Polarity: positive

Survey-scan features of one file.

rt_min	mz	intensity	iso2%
5.53	745.195	4.5e1	-
5.53	711.183	1.2e1	-
5.54	154.999	1.3e1	-
5.55	112.958	1.4e1	-
5.56	100.510	1.3e1	-
5.58	801.227	2.5e1	-
5.58	145.937	1.7e1	-
5.58	171.995	1.3e1	-
5.62	158.006	2.8e1	-
5.62	497.207	1.2e1	-
5.62	102.017	1.6e1	-
5.64	141.963	3.6e1	-
5.65	171.995	1.2e1	-
5.66	599.305	2.4e1	-
5.66	130.012	1.7e1	-
5.66	771.243	1.5e1	-
5.67	186.962	4.0e1	-
5.67	159.967	1.1e1	-
5.67	111.522	1.0e1	-
5.69	169.981	1.3e1	-
5.70	567.173	3.7e1	-
5.70	156.969	1.3e1	-
5.70	154.995	9.1e0	-
5.71	741.215	1.6e1	-
5.73	115.967	1.7e1	-
5.73	112.960	1.5e1	-
5.75	771.217	3.5e1	33
5.75	169.981	1.3e1	-
5.76	110.018	1.8e1	-
5.78	428.022	8.7e0	-
5.78	330.080	2.5e1	-
5.79	154.993	1.3e1	-
5.79	184.996	8.6e0	-
5.81	111.983	1.9e1	-
5.81	145.931	1.4e1	-
5.81	117.936	1.1e1	-
5.82	111.988	2.2e1	-
5.82	156.965	1.0e1	-
5.82	149.960	9.1e0	-
5.83	982.901	1.3e1	-
